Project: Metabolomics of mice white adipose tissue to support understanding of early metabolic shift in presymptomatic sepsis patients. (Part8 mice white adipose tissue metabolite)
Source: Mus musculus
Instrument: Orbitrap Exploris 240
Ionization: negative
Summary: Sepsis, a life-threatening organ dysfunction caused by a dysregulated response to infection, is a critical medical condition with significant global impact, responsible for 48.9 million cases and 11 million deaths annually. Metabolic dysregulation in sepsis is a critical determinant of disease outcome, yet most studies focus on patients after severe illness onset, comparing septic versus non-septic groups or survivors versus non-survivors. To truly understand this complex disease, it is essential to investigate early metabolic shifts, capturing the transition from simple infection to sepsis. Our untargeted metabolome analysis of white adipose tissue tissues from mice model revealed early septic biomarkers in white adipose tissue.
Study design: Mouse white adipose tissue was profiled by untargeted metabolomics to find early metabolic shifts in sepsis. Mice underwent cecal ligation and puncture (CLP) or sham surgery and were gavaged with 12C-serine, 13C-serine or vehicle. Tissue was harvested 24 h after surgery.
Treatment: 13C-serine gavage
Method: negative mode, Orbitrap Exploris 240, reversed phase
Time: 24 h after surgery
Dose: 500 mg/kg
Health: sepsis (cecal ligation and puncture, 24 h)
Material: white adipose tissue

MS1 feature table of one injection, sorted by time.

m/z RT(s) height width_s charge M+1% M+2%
133.907 220 9.8e4 3 - - -
646.686 220 3.0e4 77 - - -
227.901 221 3.3e4 109 - - -
217.871 221 3.0e4 22 - - -
205.936 224 5.0e4 113 - - -
264.919 227 4.1e4 5 - - -
281.014 227 3.4e4 5 - - -
312.951 227 3.0e4 5 - - -
311.944 227 2.9e4 5 - - -
166.013 227 2.9e4 5 - - -
220.909 228 5.8e4 110 - - -
119.908 228 5.3e4 3 - - -
275.919 229 8.4e4 89 - - -
275.010 230 2.8e4 5 - - -
293.885 231 9.7e4 109 - - -
169.907 231 6.6e4 112 - - -
303.893 233 3.7e4 5 - - -
293.864 233 3.1e4 5 - - -
102.934 234 7.0e4 8 - - -
342.825 235 2.9e4 23 - - -
252.916 236 8.5e4 109 - - -
155.910 237 5.4e4 111 - - -
216.871 238 3.5e4 16 - - -
248.887 239 4.1e4 11 - - -
212.882 239 3.5e4 12 - - -
102.934 240 7.8e4 95 - - -
146.931 240 6.1e4 27 - - -
345.028 240 3.5e4 6 - - -
606.945 241 1.3e5 7 1 33 8
274.859 241 8.7e4 205 1 15 -
298.050 241 8.0e4 6 - - -
403.008 241 7.2e4 7 - - -
484.189 241 4.2e4 4 - - -
327.084 241 3.8e4 6 - - -
320.864 241 3.4e4 83 - - -
577.942 241 3.1e4 6 - - -
287.076 241 3.0e4 6 - - -
294.088 241 1.5e5 5 1 14 -
231.054 241 1.5e5 5 - - -
143.935 241 1.5e5 102 - - -
277.041 241 1.4e5 6 - - -
265.015 241 1.2e5 6 - - -
378.229 241 1.2e5 3 1 18 -
424.235 241 7.6e4 3 - - -
302.063 241 7.0e4 6 - - -
267.012 241 6.9e4 6 - - -
266.023 241 6.6e4 4 - - -
158.908 241 6.1e4 21 - - -
416.201 241 5.8e4 3 - - -
300.992 241 5.2e4 7 - - -
398.006 241 4.6e4 5 - - -
302.989 241 4.6e4 6 - - -
383.233 241 4.6e4 3 - - -
443.220 241 4.6e4 3 - - -
140.150 241 4.4e4 6 - - -
87.925 241 4.4e4 8 - - -
233.051 241 4.3e4 6 - - -
397.215 241 4.2e4 3 - - -
303.071 241 4.1e4 5 - - -
326.206 241 4.1e4 3 - - -
393.202 241 4.0e4 3 - - -
157.931 241 3.6e4 7 - - -
442.016 241 3.4e4 5 - - -
543.157 241 3.4e4 4 - - -
189.040 241 3.3e4 6 - - -
143.952 241 3.2e4 11 - - -
258.085 241 3.1e4 5 - - -
292.034 241 3.1e4 5 - - -
730.091 241 3.0e4 3 - - -
448.212 242 1.4e5 4 1 20 -
399.065 242 1.3e5 6 1 14 -
283.077 242 1.1e5 6 - - -
520.376 242 1.0e5 3 - - -
475.376 242 9.2e4 3 - - -
335.228 242 8.2e4 3 - - -
343.031 242 6.9e4 7 - - -
702.097 242 6.9e4 4 1 40 -
103.920 242 6.1e4 54 - - -
354.067 242 5.7e4 5 - - -
369.189 242 4.9e4 3 - - -
299.058 242 4.6e4 3 - - -
589.369 242 4.6e4 3 - - -
229.937 242 4.4e4 8 - - -
397.276 242 4.1e4 3 - - -
344.039 242 4.1e4 5 - - -
474.370 242 3.9e4 3 - - -
242.091 242 3.8e4 6 - - -
434.011 242 3.6e4 6 - - -
230.047 242 3.6e4 4 - - -
185.947 242 3.6e4 10 - - -
443.004 242 3.4e4 5 - - -
89.941 242 3.2e4 5 - - -
377.223 242 2.9e4 3 - - -
309.071 242 2.9e4 6 - - -
293.082 242 2.9e4 5 - - -
329.083 242 2.8e4 4 - - -
128.878 243 1.2e5 9 - - -
493.211 243 9.6e4 5 - - -
378.212 243 8.6e4 4 - - -
432.011 243 7.8e4 6 - - -
138.907 243 7.3e4 10 - - -
240.076 243 7.0e4 5 - - -
187.861 243 7.0e4 10 - - -
153.900 243 5.8e4 9 - - -
339.838 243 5.5e4 10 - - -
274.037 243 5.3e4 6 - - -
424.217 243 5.3e4 3 - - -
183.848 243 5.0e4 9 - - -
308.865 243 4.8e4 94 - - -
268.020 243 4.7e4 4 - - -
92.920 243 4.4e4 9 - - -
283.060 243 4.0e4 4 - - -
447.205 243 3.9e4 5 - - -
193.877 243 3.6e4 9 - - -
189.940 243 2.9e4 6 - - -
273.048 243 2.9e4 6 - - -
188.941 243 7.4e4 10 - - -
213.918 243 5.3e4 7 - - -
330.072 243 4.6e4 5 - - -
352.054 243 4.0e4 5 - - -
203.889 243 3.8e4 12 - - -
548.939 243 3.3e4 7 - - -
106.944 244 3.6e4 21 - - -
398.059 244 2.9e4 6 - - -
189.858 245 4.9e4 9 - - -
168.836 246 4.2e4 14 - - -
210.885 246 4.0e4 10 - - -
166.051 246 3.5e4 9 - - -
238.858 246 3.2e4 10 - - -
100.934 248 1.6e5 9 - - -
189.871 248 1.2e5 12 - - -
123.878 248 9.6e4 12 - - -
143.884 248 7.5e4 12 - - -
210.879 248 4.2e4 13 - - -
267.887 248 2.8e4 12 - - -
187.873 249 1.5e5 12 - - -
133.907 249 1.2e5 33 - - -
213.873 249 1.2e5 11 - - -
252.916 249 9.0e4 27 - - -
173.926 249 8.8e4 10 - - -
242.887 249 7.6e4 11 - - -
165.844 249 7.0e4 10 - - -
122.894 249 6.1e4 142 - - -
85.947 249 5.8e4 7 - - -
136.902 249 4.7e4 29 - - -
145.881 249 4.6e4 14 - - -
119.908 249 3.5e4 8 - - -
195.907 249 3.4e4 11 - - -
159.860 249 3.1e4 12 - - -
654.720 249 3.0e4 13 - - -
181.907 249 2.9e4 11 - - -
232.859 249 2.8e4 10 - - -
656.715 250 1.1e5 12 1 30 13
463.793 250 4.6e4 12 1 33 -
223.902 251 1.5e5 28 - - -
179.936 251 1.4e5 131 - - -
465.787 251 1.2e5 60 - - -
275.918 251 9.4e4 15 - - -
265.890 251 8.7e4 11 - - -
156.895 251 8.0e4 35 - - -
141.912 251 6.1e4 148 - - -
220.909 251 6.0e4 28 - - -
158.893 251 4.5e4 90 - - -
295.882 251 4.2e4 32 - - -
187.889 251 4.0e4 21 - - -
224.921 251 3.8e4 10 - - -
117.936 251 3.7e4 110 - - -
469.781 251 3.5e4 10 - - -
511.793 251 1.5e5 34 1 29 -
129.867 251 1.5e5 12 - - -
162.893 251 1.3e5 143 1 12 40
275.010 251 9.9e4 4 - - -
91.912 251 9.0e4 141 - - -
159.894 251 8.3e4 32 - - -
276.018 251 4.9e4 5 - - -
455.787 251 3.8e4 57 - - -
455.758 251 3.7e4 28 - - -
315.864 251 2.9e4 13 - - -
192.890 251 2.8e4 14 - - -
238.875 252 1.5e5 32 - - -
303.913 252 1.3e5 26 - - -
160.893 252 8.8e4 50 - - -
498.785 252 7.4e4 11 1 20 70
161.894 252 5.3e4 34 - - -
188.888 252 4.4e4 10 - - -
461.795 252 3.7e4 12 - - -
342.825 252 3.2e4 9 - - -
248.904 253 1.2e5 33 - - -
293.885 253 1.0e5 28 - - -
171.879 253 4.2e4 11 - - -
210.885 253 4.1e4 6 - - -
184.890 253 3.4e4 22 - - -
352.854 254 8.6e4 11 - - -
190.888 254 4.7e4 28 - - -
263.866 254 4.1e4 142 - - -
157.863 254 3.9e4 28 - - -
228.897 254 3.0e4 28 - - -
232.930 256 1.4e5 6 - - -
257.914 256 8.5e4 91 - - -
380.886 256 6.7e4 4 - - -
